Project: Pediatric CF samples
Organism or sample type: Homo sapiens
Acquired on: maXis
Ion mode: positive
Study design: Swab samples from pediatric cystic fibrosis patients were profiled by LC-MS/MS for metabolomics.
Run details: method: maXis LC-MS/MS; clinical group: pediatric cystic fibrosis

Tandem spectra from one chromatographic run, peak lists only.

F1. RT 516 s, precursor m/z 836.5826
strong (>30%): 601.3143 602.3047 819.5566 820.5585
medium (5-30%): 133.0853 141.1594 177.1149 184.0735 185.1894 229.2158 257.0786 261.1253 415.2445 523.2906 524.2964 635.3821 779.5464 821.5525

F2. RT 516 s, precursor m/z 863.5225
strong (>30%): 863.5173
medium (5-30%): 601.3133
weak (<5%): 141.0700 173.1212 219.1407 271.0431 273.1699 275.1685 278.2218 330.2669 365.1299 403.2357 459.2808 462.8516 604.4771 691.4430 846.6279 859.4080

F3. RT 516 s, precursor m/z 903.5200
strong (>30%): 601.3109
medium (5-30%): 602.3149 603.3182
weak (<5%): 445.2271 901.5242 901.5737

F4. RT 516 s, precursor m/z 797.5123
strong (>30%): 337.1040 481.2744 797.5118
medium (5-30%): 338.1024 482.2765 483.2841 601.3062 795.5299
weak (<5%): 89.0606 185.0829 323.0903 365.1326 371.2115 479.2626 481.3455 483.3745 602.3179 794.5358

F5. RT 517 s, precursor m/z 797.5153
strong (>30%): 337.1045 481.2757 797.5159
medium (5-30%): 184.0713 217.1027 323.0892 338.1035 479.2584 482.2774 795.5099
weak (<5%): 177.1102 339.1117 367.1133 426.2154 427.3090 445.3116 483.3777 795.4246

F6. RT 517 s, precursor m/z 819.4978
strong (>30%): 365.1356 819.4977
medium (5-30%): 184.0720 479.2627 481.2737
weak (<5%): 89.0626 121.0650 145.0775 207.1098 221.1394 228.1435 291.2136 366.1338 503.2942 505.3612 800.5828 816.4820 817.4979

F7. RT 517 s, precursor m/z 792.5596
strong (>30%): 337.1052 481.2716 775.5278
medium (5-30%): 184.0748 185.0812 217.1037 273.2367 275.0875 338.1078 460.2638 479.2587 482.2706 605.5358 635.3724 776.5355 777.5388 789.5068 790.4954

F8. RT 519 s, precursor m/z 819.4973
strong (>30%): 819.4955
medium (5-30%): 177.1109 365.1323 479.2603
weak (<5%): 133.0879 163.0755 211.2400 366.1420 395.0354 480.2578 481.2724 485.2995 504.3096 516.3005 633.5733 762.4816 816.5717 817.4495

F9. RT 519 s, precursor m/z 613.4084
strong (>30%): 180.9903 613.4087
medium (5-30%): 151.1102 152.9932 155.0758 198.9967 237.0561 253.0465 269.1331 313.2702 315.0866 341.3291 365.1412 395.3617 487.1621 561.2355 610.3304 611.4138

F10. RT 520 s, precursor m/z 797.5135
strong (>30%): 481.2734 797.5164
medium (5-30%): 184.0760 337.1043 445.3105 482.2784 483.2760 483.3807
weak (<5%): 147.1185 175.1067 417.2600 437.2197 455.3144 463.2568 481.3538 484.3831 601.3158 795.5381

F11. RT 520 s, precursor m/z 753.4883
strong (>30%): 753.4927
medium (5-30%): 179.1409 184.0727 203.1728 225.1164 227.1250 295.2243 337.0995 401.2915 435.2156 436.2133 445.3134 751.5002
weak (<5%): 254.1523 339.2547 423.2331 732.5160 751.3871

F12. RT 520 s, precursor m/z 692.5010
strong (>30%): 692.4977
medium (5-30%): 177.1111 337.1045 365.1388 549.4803
weak (<5%): 95.0861 133.0819 141.1004 173.1198 175.1157 184.0710 227.1263 235.1024 300.2566 315.0940 399.2472 479.2620 481.2758
